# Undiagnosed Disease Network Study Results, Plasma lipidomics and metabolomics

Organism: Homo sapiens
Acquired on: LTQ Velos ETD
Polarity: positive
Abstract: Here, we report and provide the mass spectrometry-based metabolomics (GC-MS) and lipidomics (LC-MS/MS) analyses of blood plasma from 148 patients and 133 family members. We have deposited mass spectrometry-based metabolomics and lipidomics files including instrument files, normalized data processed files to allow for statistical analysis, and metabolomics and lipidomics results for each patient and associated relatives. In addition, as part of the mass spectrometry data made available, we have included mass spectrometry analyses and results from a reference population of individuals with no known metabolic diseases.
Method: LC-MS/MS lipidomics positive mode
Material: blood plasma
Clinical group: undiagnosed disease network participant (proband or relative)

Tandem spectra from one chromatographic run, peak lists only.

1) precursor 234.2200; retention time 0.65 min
strong (>30%): 128.9743 179.1709 217.0925
medium (5-30%): 108.1172 176.2063 176.9423 177.9582 194.0816 216.0003 218.8339

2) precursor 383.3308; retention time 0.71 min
strong (>30%): 365.3072
medium (5-30%): 135.1190 175.1273 247.1994 253.1924 271.2915 285.1017 300.9871 337.3830 341.2457

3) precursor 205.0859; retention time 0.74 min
strong (>30%): 149.1393
medium (5-30%): 105.0421 121.0837 146.9277 162.9892 165.0324 177.1940 187.8661

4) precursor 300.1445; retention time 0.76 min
strong (>30%): 282.1111 283.1727
medium (5-30%): 141.1476 167.9415 172.1218 212.0899 230.0732 240.0823 258.9211 273.3400

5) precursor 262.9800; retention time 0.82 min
strong (>30%): 132.1209 245.1304
medium (5-30%): 105.0126 147.1774 163.1326 165.0329 181.0159 203.1625 204.8589 217.0811

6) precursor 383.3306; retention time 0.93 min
strong (>30%): 365.2757
medium (5-30%): 163.2084 189.1903 247.2650 285.2592 301.1237 323.0019 325.2422 341.0915 366.3009

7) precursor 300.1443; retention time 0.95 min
strong (>30%): 282.2559 283.2828
medium (5-30%): 202.1990 203.1808 240.2182 244.2796 254.3159 255.2293 259.0492 263.2207

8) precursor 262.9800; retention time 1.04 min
strong (>30%): 105.0366 132.1243 245.2549
medium (5-30%): 123.1073 151.0727 165.0226 181.0287 205.1334 221.2763 235.2266

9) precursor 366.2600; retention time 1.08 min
strong (>30%): 88.0847 279.1616 282.1982 349.3037
medium (5-30%): 281.0648 285.1058 306.0912 307.1656 307.9862 322.9707

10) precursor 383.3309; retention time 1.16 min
strong (>30%): 365.2569
medium (5-30%): 157.0890 163.1965 239.2533 247.2306 271.3001 300.8570 323.0036 325.1814 366.1873

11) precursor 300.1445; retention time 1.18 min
strong (>30%): 282.2847 283.2279
medium (5-30%): 106.0430 170.1227 194.2491 198.1755 199.1838 259.1050 263.2134 268.2195

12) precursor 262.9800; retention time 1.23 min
strong (>30%): 132.1070
medium (5-30%): 105.0466 200.0919 205.0401 221.8580 245.1364
weak (<5%): 123.0264 146.1640 151.1779 180.9444

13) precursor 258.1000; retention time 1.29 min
strong (>30%): 142.1163 216.8884 240.1481
medium (5-30%): 124.0719 167.0118 170.1685 186.0836 216.1848 218.1082 241.2526

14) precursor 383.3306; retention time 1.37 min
strong (>30%): 365.2537
medium (5-30%): 229.1683 243.3046 257.2034 298.0906 301.2382 322.7483 323.3978 325.1635 366.3564

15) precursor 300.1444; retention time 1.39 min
strong (>30%): 282.1814 283.2574
medium (5-30%): 239.2043 240.0213 240.8854 242.2092 244.2254 258.0954 264.1494 265.2117

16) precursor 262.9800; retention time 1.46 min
strong (>30%): 132.1095 245.2254
medium (5-30%): 105.0321 121.1391 164.9579
weak (<5%): 174.1522 176.1268 202.8076 217.2560 228.2821

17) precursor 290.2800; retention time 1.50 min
strong (>30%): 273.0750
medium (5-30%): 185.1669 185.9395 204.9914 227.1773 231.1744 232.1507 248.0410 248.9583 272.3255

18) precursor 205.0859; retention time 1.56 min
strong (>30%): 149.0886 187.1358
medium (5-30%): 145.0317 188.1717 198.1063

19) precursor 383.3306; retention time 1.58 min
strong (>30%): 322.9875 365.2806
medium (5-30%): 157.1337 187.1476 191.2057 225.2220 298.9869 300.9812 324.0620 325.1657

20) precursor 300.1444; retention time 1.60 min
strong (>30%): 282.2437 283.3479
medium (5-30%): 157.0520 220.9926 240.8094 256.8813 265.1546 268.3273
weak (<5%): 238.8668 264.0925

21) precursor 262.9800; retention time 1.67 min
strong (>30%): 132.0672
medium (5-30%): 105.0087 180.9700 245.1184
weak (<5%): 128.8658 165.0444 204.9556 217.2748 221.1558 245.8962

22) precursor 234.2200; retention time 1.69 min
strong (>30%): 234.2216
medium (5-30%): 128.9535

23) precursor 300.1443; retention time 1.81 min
strong (>30%): 282.2481 283.1471
medium (5-30%): 100.1099 200.1790 207.0608 210.2692 213.1144 240.9548 256.1735 269.3334

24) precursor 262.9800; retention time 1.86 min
strong (>30%): 105.0538 132.1687 245.3110
medium (5-30%): 165.0877 181.0946 205.1941 234.7893
weak (<5%): 145.0837 190.9413 217.1862

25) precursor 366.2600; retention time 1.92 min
strong (>30%): 279.2414 331.2932 348.1998 349.3159
medium (5-30%): 237.2806 280.9278 281.9717 285.0787 306.1158 338.3663

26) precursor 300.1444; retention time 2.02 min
strong (>30%): 282.1413 283.2385
medium (5-30%): 165.0232 186.1242 207.2358 238.0625 241.1093 241.9055 258.1843 265.1467

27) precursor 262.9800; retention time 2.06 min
strong (>30%): 105.0856 132.1303 245.1627
medium (5-30%): 121.1184 128.9543 165.0734 181.0488 205.0036 217.1168 227.2542

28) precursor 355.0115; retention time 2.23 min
strong (>30%): 281.2101 299.1570 337.1262
medium (5-30%): 239.2940 257.0563 267.2035 297.3201 309.1744 311.0704 347.3446

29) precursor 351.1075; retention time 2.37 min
strong (>30%): 210.1431 211.0946 332.3337 333.2034
medium (5-30%): 171.1835 298.0437 305.2949 308.1355 331.3486 334.2096

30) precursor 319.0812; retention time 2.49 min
strong (>30%): 302.1792
medium (5-30%): 136.0347 259.2023 260.2113 261.1589 271.1606 273.2954 283.3433 287.1223 301.1695
